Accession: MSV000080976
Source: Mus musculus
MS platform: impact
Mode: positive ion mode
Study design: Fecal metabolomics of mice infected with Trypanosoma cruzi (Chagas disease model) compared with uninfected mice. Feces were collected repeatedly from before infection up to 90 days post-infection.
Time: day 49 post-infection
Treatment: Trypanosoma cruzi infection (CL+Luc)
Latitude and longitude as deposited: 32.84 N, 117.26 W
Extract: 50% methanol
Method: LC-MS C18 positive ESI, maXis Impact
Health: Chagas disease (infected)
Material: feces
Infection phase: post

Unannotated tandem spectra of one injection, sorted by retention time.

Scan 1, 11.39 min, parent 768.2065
117.0953;100 / 765.1893;86 / 175.1358;63
496.3314;59 / 504.3295;57 / 446.2835;57
679.4617;57 / 737.4967;56 / 533.3483;53
720.8280;52 / 563.3745;51 / 753.4960;49
186.1282;46 / 417.2658;45 / 764.8549;45
475.3063;45 / 765.5237;44 / 157.1256;41
505.3340;41 / 115.0793;41 / 380.2477;41
621.4196;40

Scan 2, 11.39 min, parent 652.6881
652.6844;100 / 467.3100;6 / 569.3740;5
556.3541;4 / 117.0946;4 / 482.3107;4
393.2141;4 / 460.2926;4 / 431.2794;4
489.3221;4 / 496.3329;4 / 533.3408;4
649.4417;4 / 446.2853;4 / 650.4105;4
621.4137;4 / 133.0897;4 / 518.3478;4
605.4115;4 / 505.3284;4 / 447.2900;3
554.3729;3

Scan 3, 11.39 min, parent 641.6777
641.6793;100 / 490.3133;6 / 424.2725;6
475.3113;6 / 460.3024;5 / 548.3578;5
497.3275;4 / 115.0797;4 / 395.2548;4
117.0958;4 / 99.0861;4 / 482.8182;4
519.3366;4 / 388.2404;4 / 438.2900;4
540.3563;4 / 419.2599;4 / 576.3807;3
637.4086;3 / 638.4345;3 / 554.3738;3
555.3605;3

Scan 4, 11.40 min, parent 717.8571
447.2942;100 / 460.3028;98 / 438.2887;96
117.0953;95 / 505.3344;93 / 679.4598;92
489.3236;91 / 409.2664;91 / 467.3107;85
431.2816;85 / 563.3746;81 / 389.2529;78
402.2617;76 / 433.2784;73 / 496.3297;72
621.4194;71 / 380.2486;70 / 491.3212;69
665.4451;68 / 525.3513;63 / 607.4019;61
518.3438;60

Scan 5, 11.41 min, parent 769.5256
769.5261;100 / 446.2879;6 / 417.2659;6
475.3052;6 / 467.3099;5 / 505.3363;5
563.3746;5 / 720.8287;5 / 721.1581;5
447.2925;5 / 679.4608;5 / 438.2910;4
117.0959;4 / 157.1253;4 / 621.4159;4
405.2473;4 / 504.3282;4 / 496.3340;4
562.3739;4 / 175.1366;4 / 737.5038;4
533.3464;4

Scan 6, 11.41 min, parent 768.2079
117.0954;100 / 175.1354;95 / 447.2931;90
721.1591;86 / 446.2877;75 / 505.3356;71
475.3104;70 / 467.3082;70 / 721.4965;70
504.3287;67 / 753.4902;65 / 679.4609;65
737.5048;60 / 438.2878;60 / 157.1261;59
563.3744;58 / 621.4165;57 / 409.2647;57
533.3474;57 / 417.2661;56 / 695.4548;55
591.3929;55

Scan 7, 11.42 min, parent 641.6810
641.6802;100 / 417.2704;7 / 446.2876;6
432.2670;5 / 133.0898;5 / 548.3547;4
453.2947;4 / 526.3438;4 / 388.2479;4
461.2863;4 / 431.2795;4 / 467.8088;4
511.3327;4 / 518.3445;4 / 635.4196;4
591.3907;3 / 395.2567;3 / 447.2937;3
533.3539;3 / 562.3685;3 / 639.3959;3
377.2112;3

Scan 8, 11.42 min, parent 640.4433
87.0499;100 / 496.3291;94 / 638.1771;87
439.2784;73 / 403.2606;68 / 637.4135;67
569.8793;64 / 388.2461;64 / 175.1354;59
461.2938;55 / 157.1263;54 / 482.3139;54
395.2579;53 / 424.7740;53 / 504.3232;52
533.3572;51 / 177.1185;50 / 638.4159;50
496.8279;49 / 467.3073;48 / 637.9194;48
518.3410;48

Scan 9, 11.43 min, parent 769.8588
769.8600;100 / 504.3285;5 / 417.2652;4
446.2852;4 / 438.2911;4 / 117.0963;4
737.5020;4 / 475.3097;4 / 467.3130;4
447.2940;4 / 409.2694;4 / 533.3450;4
99.0855;4 / 388.2463;4 / 621.4161;4
679.4591;4 / 175.1372;3 / 405.2461;3
753.4986;3 / 563.3733;3 / 505.3363;3
389.2512;3

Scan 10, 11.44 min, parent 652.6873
652.6870;100 / 496.3320;14 / 438.2851;7
621.4174;7 / 525.3516;7 / 380.2497;6
518.3422;6 / 460.3038;6 / 554.3768;6
467.3121;6 / 175.1365;5 / 133.0910;5
505.3285;5 / 511.3386;5 / 639.3990;5
87.0508;5 / 649.4340;5 / 489.3216;5
117.0959;5 / 612.4120;5 / 447.2878;5
446.2828;5

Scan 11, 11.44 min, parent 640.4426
447.2865;100 / 438.2890;97 / 496.3348;97
402.2635;91 / 505.3306;89 / 439.2766;87
460.2969;85 / 563.3682;84 / 598.4053;78
409.2702;78 / 518.3438;77 / 431.2781;76
540.3567;74 / 89.0661;73 / 569.3820;68
87.0500;66 / 453.2926;65 / 525.8470;65
496.8366;63 / 417.2522;63 / 638.4116;63
637.4113;62

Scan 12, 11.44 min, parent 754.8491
754.8499;100 / 706.4861;10 / 453.2953;9
706.1509;9 / 467.3104;8 / 737.5012;8
482.3179;7 / 175.1358;7 / 117.0957;7
709.4711;6 / 706.8196;6 / 424.2751;6
511.3414;6 / 447.2925;6 / 438.2880;6
540.3568;5 / 679.4586;5 / 409.2671;5
563.3748;5 / 157.1261;5 / 453.7931;4
419.2643;4

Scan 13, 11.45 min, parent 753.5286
706.4855;100 / 706.1534;77 / 651.4299;63
117.0954;63 / 453.2938;62 / 482.3156;61
467.3123;58 / 175.1362;56 / 750.5121;54
737.5020;53 / 447.2932;50 / 621.4174;48
706.8189;48 / 511.3351;47 / 709.4742;47
389.2540;47 / 424.2766;46 / 496.3302;44
679.4606;44 / 438.2894;42 / 477.3051;42
505.3377;41

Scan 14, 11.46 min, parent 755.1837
755.1850;100 / 453.2948;6 / 447.2940;5
706.4857;5 / 482.3163;5 / 117.0969;5
438.2908;5 / 424.2726;5 / 706.8239;5
505.3391;4 / 419.2631;4 / 467.3111;4
706.1519;4 / 395.2546;4 / 511.3384;4
679.4647;4 / 496.3307;4 / 569.3784;3
540.3585;3 / 737.5031;3 / 175.1377;3
233.1784;3

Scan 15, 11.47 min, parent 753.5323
706.1539;100 / 706.4859;85 / 453.2966;79
737.5050;69 / 117.0955;67 / 706.8175;65
750.5126;58 / 709.4726;57 / 679.4578;57
505.3359;56 / 621.4197;56 / 447.2943;53
175.1371;52 / 424.2708;52 / 419.2642;51
438.2880;49 / 540.3568;47 / 563.3760;47
511.3352;46 / 496.3282;45 / 395.2533;45
467.3093;45

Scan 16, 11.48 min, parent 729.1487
706.4865;100 / 725.8325;93 / 706.1528;84
706.8206;67 / 726.1667;64 / 725.4988;60
726.5010;38 / 707.1541;37 / 726.8339;16
707.4883;11 / 727.4879;6 / 711.2274;4
707.8254;4

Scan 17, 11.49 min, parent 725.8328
725.8328;100 / 706.4854;84 / 706.1516;83
706.8212;49 / 707.1528;23 / 722.1655;15
438.2896;12 / 722.4916;10 / 409.2690;10
467.3120;10 / 447.2930;8 / 496.3302;8
679.4599;8 / 722.7335;8 / 525.3536;8
380.2487;8 / 554.3754;7 / 707.4861;7
563.3778;7 / 621.4176;7 / 438.7943;7
505.3305;7

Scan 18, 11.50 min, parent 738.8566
735.8339;100 / 735.5007;81 / 720.8283;57
736.5028;55 / 721.1598;54 / 736.1723;50
438.2887;43 / 496.3307;42 / 117.0951;41
467.3114;37 / 447.2938;35 / 563.3776;35
389.2510;34 / 679.4556;33 / 433.2773;31
380.2501;30 / 431.2781;27 / 547.3664;27
402.2625;26 / 409.2695;26 / 505.3369;26
157.1262;26

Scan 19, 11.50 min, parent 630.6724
630.6727;100 / 226.9532;11 / 158.9686;7
628.4069;6 / 389.2587;5 / 409.2699;5
525.3550;5 / 461.2921;5 / 117.0960;5
447.2904;5 / 467.3092;5 / 460.3064;4
489.3226;4 / 583.3848;4 / 525.8527;4
505.3353;4 / 595.3614;4 / 438.2880;4
454.2877;4 / 519.3352;4 / 496.3270;3
554.3654;3

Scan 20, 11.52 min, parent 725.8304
725.8312;100 / 706.4865;55 / 706.1517;50
706.8192;32 / 707.1546;14 / 438.2885;12
467.3089;11 / 496.3326;10 / 722.1650;10
505.3348;9 / 409.2672;9 / 447.2928;9
389.2531;8 / 621.4151;8 / 679.4606;8
563.3768;8 / 525.3538;7 / 380.2457;7
409.7717;7 / 438.7935;7 / 186.1274;7
496.8312;7

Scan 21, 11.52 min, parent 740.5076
740.5086;100 / 431.2826;8 / 438.2920;6
518.3428;6 / 679.4608;6 / 505.3353;6
460.3015;6 / 737.4982;6 / 720.8267;5
721.1583;5 / 447.2956;5 / 489.3281;5
467.3103;5 / 433.2744;5 / 563.3774;5
525.3545;5 / 409.2676;4 / 117.0956;4
721.4902;4 / 723.4855;4 / 402.2638;4
431.7845;4

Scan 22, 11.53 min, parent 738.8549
735.8401;100 / 460.3028;94 / 467.3130;73
735.4942;72 / 496.3309;72 / 117.0953;67
621.4197;66 / 679.4599;64 / 489.3231;64
736.4875;63 / 431.2802;62 / 447.2931;61
402.2603;61 / 505.3344;60 / 438.2878;59
720.8245;58 / 380.2487;58 / 665.4447;57
736.9927;56 / 157.1251;54 / 723.4823;51
175.1369;49

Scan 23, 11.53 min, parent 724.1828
721.1618;100 / 720.8260;66 / 721.4960;62
706.1495;31 / 706.4879;30 / 721.8308;29
706.8209;17 / 722.1624;13 / 447.2942;12
409.2678;11 / 722.4879;10 / 175.1369;9
438.2855;9 / 467.3124;9 / 563.3754;9
496.3318;8 / 389.2530;8 / 505.3344;8
621.4153;7 / 679.4584;7 / 117.0956;6
722.2285;6

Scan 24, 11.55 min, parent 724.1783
721.1630;100 / 720.8264;74 / 721.4956;64
706.4850;47 / 706.1520;45 / 721.8300;35
706.8187;27 / 447.2923;17 / 679.4595;17
117.0955;15 / 438.2904;15 / 505.3347;15
496.3316;15 / 525.3500;14 / 409.2707;14
389.2523;13 / 722.1632;13 / 467.3119;13
175.1367;13 / 380.2480;12 / 563.3783;12
722.4876;11

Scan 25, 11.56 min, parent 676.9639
675.4492;100 / 117.0943;99 / 674.6976;98
676.9601;90 / 674.9484;71 / 468.2993;70
233.1782;69 / 547.3624;66 / 526.3475;62
642.4214;59 / 554.3711;59 / 674.4468;54
467.3081;52 / 533.3492;52 / 489.3229;49
555.3637;49 / 439.2803;47 / 175.1351;46
438.2935;46 / 497.8287;46 / 518.3491;46
496.3322;45

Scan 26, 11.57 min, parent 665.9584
665.9548;100 / 663.9402;82 / 663.6909;76
226.9551;76 / 663.4428;50 / 504.3289;41
467.3128;36 / 533.8538;34 / 497.3276;33
525.3473;32 / 583.3880;32 / 664.1973;31
417.2601;31 / 388.2455;31 / 664.4546;31
496.3251;30 / 475.3047;30 / 117.0960;29
505.3327;29 / 461.2905;27 / 410.2619;26
468.3051;26

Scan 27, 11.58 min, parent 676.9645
676.9600;100 / 621.4095;76 / 675.4555;72
117.0941;70 / 175.1360;66 / 157.1284;65
447.2923;64 / 133.0907;60 / 525.3586;57
674.1934;57 / 438.2836;56 / 468.2979;55
496.3336;54 / 511.3340;52 / 653.4125;50
467.3072;50 / 490.3069;49 / 674.9438;48
674.4472;47 / 410.2635;47 / 541.3549;47
519.3412;47

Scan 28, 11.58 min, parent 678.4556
678.4568;100 / 117.0952;11 / 438.2886;10
621.4089;9 / 467.3140;9 / 424.2757;8
675.4443;8 / 511.3368;8 / 526.3435;8
554.3671;7 / 475.3053;7 / 446.2899;6
519.3384;6 / 157.1283;6 / 666.9463;6
584.3854;6 / 505.3367;6 / 89.0654;6
461.2952;6 / 175.1380;6 / 497.3199;6
313.2045;6

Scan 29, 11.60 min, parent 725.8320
725.8325;100 / 438.2888;11 / 706.4876;9
496.3308;9 / 447.2933;9 / 467.3091;9
409.2680;8 / 706.1509;8 / 679.4615;8
621.4195;7 / 563.3745;7 / 380.2480;6
525.3528;6 / 389.2531;6 / 505.3358;6
467.8118;5 / 706.8211;5 / 175.1367;5
438.7908;5 / 117.0949;4 / 409.7717;4
496.8326;4

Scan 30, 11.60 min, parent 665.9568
226.9541;100 / 663.6904;92 / 663.9456;91
496.3332;88 / 665.9572;88 / 438.2889;73
117.0959;67 / 525.3476;63 / 663.4418;60
664.1932;60 / 99.0850;58 / 409.2622;56
417.2672;53 / 371.2395;52 / 431.2791;52
388.2482;51 / 133.0901;50 / 562.3736;49
460.3030;49 / 475.3087;48 / 467.3123;45
554.8734;44

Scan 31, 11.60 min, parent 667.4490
667.4476;100 / 226.9534;10 / 496.3307;10
562.3695;10 / 504.3279;10 / 525.3574;9
409.2689;8 / 468.3037;8 / 446.2888;8
526.3401;8 / 475.3008;7 / 511.3314;7
467.3093;7 / 505.3283;7 / 613.4011;7
554.3710;7 / 424.2776;7 / 439.2792;7
438.2877;7 / 583.3914;6 / 533.3427;6
576.3832;6

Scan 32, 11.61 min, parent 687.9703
667.4429;100 / 117.0951;94 / 684.9611;93
667.6985;81 / 685.4589;74 / 669.9583;72
686.4573;70 / 686.1130;66 / 525.3552;58
226.9550;55 / 409.2708;54 / 467.3094;54
233.1785;52 / 447.2883;51 / 175.1376;50
438.2882;47 / 505.3277;47 / 667.9380;47
612.9152;45 / 218.9217;45 / 99.0863;44
216.9279;44

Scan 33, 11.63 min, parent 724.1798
496.3313;100 / 679.4586;97 / 409.2679;94
438.2906;92 / 447.2950;91 / 467.3110;89
563.3771;85 / 505.3345;83 / 621.4172;82
117.0955;72 / 525.3506;68 / 389.2531;67
721.1591;63 / 380.2479;62 / 554.3730;53
175.1368;50 / 467.8118;50 / 438.7911;48
496.8310;48 / 706.4855;44 / 351.2261;44
721.4918;41

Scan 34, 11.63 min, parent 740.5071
740.5079;100 / 438.2898;6 / 737.5004;5
409.2681;5 / 431.2816;5 / 489.3213;5
467.3091;5 / 402.2600;4 / 518.3441;4
447.2959;4 / 117.0949;4 / 496.3317;4
460.3022;4 / 621.4174;4 / 723.4863;4
505.3326;4 / 433.2763;3 / 380.2477;3
389.2531;3 / 679.4602;3 / 665.4442;3
525.3524;3

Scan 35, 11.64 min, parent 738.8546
431.2795;100 / 438.2893;95 / 447.2939;92
736.9891;88 / 117.0959;81 / 489.3228;81
467.3110;80 / 460.3005;79 / 665.4435;72
496.3329;71 / 175.1368;67 / 433.2770;66
491.3191;64 / 563.3771;62 / 621.4139;61
736.7401;60 / 505.3345;60 / 723.4855;59
409.2690;58 / 736.4857;57 / 402.2602;57
525.3492;56

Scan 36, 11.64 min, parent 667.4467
667.4456;100 / 525.3535;12 / 496.3291;11
226.9543;9 / 117.0958;7 / 554.3757;7
409.2683;6 / 380.2514;6 / 612.4111;6
467.3120;6 / 417.2702;6 / 475.3045;6
533.3486;6 / 446.2903;5 / 87.0483;5
467.8127;5 / 410.2616;5 / 395.2510;5
519.3325;5 / 482.3132;5 / 438.2882;5
177.1186;5

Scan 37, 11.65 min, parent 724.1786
467.3107;100 / 496.3309;97 / 447.2933;92
409.2683;92 / 621.4172;89 / 679.4595;89
563.3753;85 / 438.2906;83 / 505.3362;81
389.2517;77 / 117.0958;77 / 525.3522;74
380.2467;59 / 175.1365;58 / 554.3733;57
438.7926;53 / 496.8325;48 / 467.8107;41
525.8554;37 / 409.7711;36 / 680.4622;35
313.2000;33

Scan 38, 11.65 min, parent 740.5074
740.5079;100 / 460.3010;5 / 431.2810;5
737.4988;5 / 438.2893;5 / 489.3239;5
467.3087;4 / 496.3306;4 / 117.0957;4
505.3340;4 / 409.2689;4 / 447.2941;4
518.3450;4 / 679.4594;4 / 402.2595;4
723.4836;3 / 375.2361;3 / 433.2781;3
547.3621;3 / 525.3494;3 / 563.3754;3
621.4146;3

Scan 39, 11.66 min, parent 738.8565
489.3224;100 / 431.2804;98 / 679.4590;98
389.2526;91 / 117.0951;89 / 736.7372;86
496.3307;86 / 438.2876;85 / 467.3090;84
460.3018;82 / 563.3751;81 / 175.1364;81
447.2936;79 / 736.4902;79 / 433.2774;78
547.3641;77 / 621.4171;77 / 736.9894;76
491.3195;72 / 409.2698;71 / 505.3332;71
723.4852;71

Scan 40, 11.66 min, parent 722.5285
467.3090;100 / 438.2887;92 / 409.2684;80
679.4578;72 / 496.3304;71 / 447.2936;67
621.4177;67 / 380.2478;59 / 505.3347;59
525.3509;58 / 563.3765;58 / 389.2522;57
175.1369;46 / 554.3724;45 / 467.8112;42
117.0952;41 / 496.8323;39 / 438.7887;35
186.1274;33 / 525.8524;30 / 351.2274;29
409.7702;29

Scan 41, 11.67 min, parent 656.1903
656.1906;100 / 453.2989;6 / 547.3589;6
117.0951;5 / 432.2681;5 / 424.2737;5
496.3315;4 / 554.3690;4 / 490.3168;4
417.2663;4 / 446.2817;4 / 613.4066;4
548.3554;4 / 583.3919;4 / 652.6785;4
651.4245;3 / 438.2907;3 / 525.3537;3
533.3450;3 / 468.2985;3 / 511.8381;3
504.8321;3

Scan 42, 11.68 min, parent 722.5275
467.3109;100 / 438.2881;97 / 496.3306;91
409.2688;88 / 447.2937;85 / 679.4580;82
380.2477;73 / 505.3345;72 / 621.4171;70
389.2518;69 / 525.3519;67 / 563.3760;61
117.0953;60 / 496.8318;51 / 554.3732;51
467.8107;47 / 175.1358;44 / 409.7710;44
525.8509;41 / 438.7903;40 / 186.1277;33
583.3931;29

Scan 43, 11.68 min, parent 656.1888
656.1893;100 / 511.3353;6 / 554.3710;6
157.1275;5 / 497.3192;5 / 489.3250;4
540.3517;4 / 117.0949;4 / 447.2811;4
388.2435;4 / 555.3644;4 / 577.3765;4
621.4091;4 / 438.2892;4 / 496.3325;4
409.2639;4 / 533.3478;4 / 534.3407;4
468.3050;4 / 497.8336;4 / 511.8376;4
482.8194;3

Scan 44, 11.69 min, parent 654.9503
652.6815;100 / 652.4313;91 / 395.2499;86
511.3322;84 / 117.0962;83 / 651.4440;76
417.2708;73 / 511.8378;70 / 175.1389;70
226.9537;67 / 482.3154;67 / 540.3608;66
477.3104;62 / 518.3449;62 / 87.0504;61
410.2631;61 / 424.2760;61 / 525.3579;59
548.3684;59 / 115.0792;58 / 439.2796;58
233.1803;58

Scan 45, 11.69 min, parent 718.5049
447.2931;100 / 679.4616;95 / 467.3105;88
621.4183;86 / 117.0957;86 / 505.3353;84
438.2916;82 / 496.3329;81 / 409.2691;80
525.3522;78 / 563.3752;78 / 389.2517;73
175.1364;70 / 380.2491;61 / 715.2302;58
714.9814;54 / 554.3755;54 / 233.1784;42
371.2425;40 / 313.1999;40 / 186.1269;33
115.0797;33

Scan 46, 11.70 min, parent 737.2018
438.2878;100 / 460.3008;100 / 489.3224;85
431.2815;81 / 402.2600;79 / 117.0953;76
547.3640;73 / 679.4572;69 / 447.2936;68
380.2483;65 / 467.3085;65 / 505.3324;63
409.2689;62 / 433.2784;60 / 496.3281;60
665.4432;57 / 518.3422;55 / 175.1362;53
621.4166;53 / 554.3758;53 / 525.3539;53
389.2527;52

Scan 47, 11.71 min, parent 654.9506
447.2877;100 / 652.6784;87 / 518.3444;82
651.4316;80 / 117.0955;80 / 438.2869;79
157.1256;78 / 99.0834;77 / 554.3693;77
226.9570;75 / 496.3310;74 / 424.2744;73
482.3135;73 / 467.3051;71 / 453.2971;70
482.8175;69 / 653.4211;68 / 562.3677;66
395.2484;65 / 548.3609;61 / 651.9248;61
439.2870;60

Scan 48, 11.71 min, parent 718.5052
117.0954;100 / 447.2941;99 / 467.3084;96
496.3317;96 / 409.2680;87 / 679.4581;86
175.1368;81 / 505.3352;80 / 621.4175;78
438.2893;75 / 714.9787;73 / 389.2514;72
563.3766;68 / 525.3519;63 / 554.3732;60
380.2462;58 / 233.1765;48 / 371.2422;44
115.0794;36 / 467.8101;36 / 583.3878;35
157.1081;34

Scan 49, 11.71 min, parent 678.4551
678.4515;100 / 467.3104;13 / 554.3773;13
380.2434;11 / 675.9485;11 / 675.4503;9
496.3297;9 / 409.2675;9 / 525.3550;8
467.8042;8 / 505.3305;8 / 605.4074;8
676.4495;8 / 133.0889;8 / 175.1369;8
496.8293;7 / 447.2968;7 / 233.1834;7
669.4095;7 / 431.2794;7 / 665.4401;6
518.3445;6

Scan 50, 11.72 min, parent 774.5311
774.5295;100 / 725.8318;14 / 725.4964;12
726.1632;10 / 511.3371;8 / 467.3115;7
117.0947;6 / 453.2921;6 / 482.3148;6
438.2871;5 / 540.3593;5 / 424.2725;5
726.4997;5 / 395.2557;5 / 496.3332;5
525.3513;4 / 409.2666;4 / 419.2598;4
755.1854;4 / 175.1371;4 / 679.4630;4
226.9552;4

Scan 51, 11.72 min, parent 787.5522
117.0959;100 / 175.1373;75 / 447.2964;72
740.1794;72 / 740.5048;71 / 446.2855;67
438.2878;65 / 460.3015;65 / 475.3052;61
737.4924;59 / 405.2479;59 / 753.5000;59
467.3073;59 / 785.5240;57 / 621.4086;56
533.3427;54 / 725.4920;51 / 525.3503;50
786.0105;50 / 157.1256;49 / 165.1056;49
784.5216;49

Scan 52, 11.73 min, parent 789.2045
789.2047;100 / 475.3077;5 / 117.0950;5
467.3083;4 / 417.2658;4 / 446.2871;4
737.4990;4 / 740.5063;4 / 388.2442;4
99.0852;4 / 380.2498;4 / 740.1738;4
157.1258;4 / 438.2891;4 / 496.3259;3
505.3367;3 / 621.4142;3 / 725.4992;3
447.2935;3 / 740.8421;3 / 591.3893;3
620.4058;3

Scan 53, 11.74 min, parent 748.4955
725.4972;100 / 725.8315;99 / 726.1663;66
745.1793;62 / 744.8406;45 / 745.5111;42
726.5006;37 / 745.8461;21 / 746.1810;11
726.8314;11 / 746.5117;5

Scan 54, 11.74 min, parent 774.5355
774.5296;100 / 725.8309;16 / 725.4974;13
726.1682;10 / 467.3100;6 / 726.4957;5
482.3173;5 / 424.2766;5 / 117.0948;5
175.1368;5 / 438.2882;4 / 453.2908;4
569.3754;4 / 409.2659;4 / 447.2939;4
511.3340;4 / 505.3353;4 / 563.3770;4
226.9525;4 / 737.5001;4 / 767.5097;3
679.4572;3

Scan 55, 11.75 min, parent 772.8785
725.4943;100 / 725.8289;98 / 726.1633;89
226.9530;50 / 117.0949;49 / 467.3097;48
175.1371;44 / 438.2897;42 / 453.2928;41
447.2914;40 / 679.4564;38 / 233.1770;37
511.3391;36 / 389.2528;33 / 767.5076;33
424.2718;32 / 419.2652;30 / 737.5098;29
726.5016;29 / 709.4645;28 / 496.3279;28
569.3773;27

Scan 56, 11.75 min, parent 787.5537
475.3085;100 / 446.2886;80 / 505.3362;80
504.3253;74 / 175.1370;71 / 447.2894;67
785.5102;61 / 117.0951;60 / 563.3772;60
679.4631;57 / 533.3522;54 / 737.5026;53
740.5122;52 / 621.4138;51 / 157.1271;50
695.4508;50 / 115.0795;50 / 463.2901;48
740.8389;47 / 409.2651;46 / 562.3643;45
467.3092;44

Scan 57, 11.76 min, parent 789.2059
789.2048;100 / 446.2861;6 / 117.0950;4
533.3495;4 / 467.3062;4 / 740.5058;4
725.4974;4 / 447.2947;4 / 496.3297;4
562.3657;4 / 563.3732;4 / 157.1263;3
438.2869;3 / 740.1681;3 / 525.3505;3
737.5010;3 / 753.4971;3 / 417.2646;3
475.3034;3 / 621.4141;3 / 99.0852;3
87.0493;3

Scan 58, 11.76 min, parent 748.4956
745.1779;100 / 725.8313;98 / 725.4971;92
745.5110;77 / 726.1660;65 / 744.8427;64
726.5001;36 / 745.8472;31 / 726.8353;15
746.1814;13 / 746.5125;7

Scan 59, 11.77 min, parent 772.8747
725.8312;100 / 725.4982;95 / 726.1656;50
726.5002;41 / 453.2935;41 / 117.0954;39
157.1264;36 / 482.3147;35 / 226.9531;34
424.2739;33 / 409.2681;33 / 511.3371;32
389.2505;31 / 767.5112;31 / 540.3578;29
467.3090;28 / 175.1364;28 / 737.5043;27
679.4521;27 / 709.4700;27 / 438.2840;25
621.4158;24

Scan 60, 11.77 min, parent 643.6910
640.4073;100 / 641.4171;100 / 640.9131;97
133.0892;46 / 525.3526;46 / 641.9143;43
475.3080;39 / 570.3666;36 / 554.3725;36
562.3708;33 / 89.0637;32 / 621.4230;31
497.3240;31 / 438.7887;30 / 433.2772;30
431.2813;30 / 117.0953;28 / 641.6769;28
409.2632;28 / 496.3328;27 / 547.3672;27
460.3013;26

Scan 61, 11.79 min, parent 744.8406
744.8425;100 / 725.8282;83 / 725.4963;80
726.1673;52 / 741.1735;36 / 726.4985;26
741.5076;25 / 438.2884;12 / 740.8383;12
409.2681;11 / 496.3303;10 / 741.8452;9
467.3084;8 / 679.4550;8 / 447.2904;8
554.3741;8 / 389.2489;7 / 621.4165;7
525.3485;7 / 563.3761;7 / 726.8360;7
467.8094;7

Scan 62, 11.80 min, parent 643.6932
640.9086;100 / 640.4064;97 / 641.4202;48
438.2890;31 / 641.9240;31 / 409.2636;30
380.2451;29 / 467.3114;29 / 641.6708;28
496.3322;28 / 115.0794;28 / 554.3701;27
438.7946;26 / 621.4180;26 / 482.3129;25
554.8701;24 / 518.8455;23 / 409.7693;22
519.3356;22 / 389.2544;21 / 576.3760;20
431.7849;20

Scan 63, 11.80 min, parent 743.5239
740.5056;100 / 740.1734;78 / 740.8403;76
741.1751;37 / 725.4954;31 / 725.8314;27
726.1651;15 / 741.5117;13 / 726.4991;5
438.2899;5 / 741.8447;5 / 496.3299;4
737.5053;4
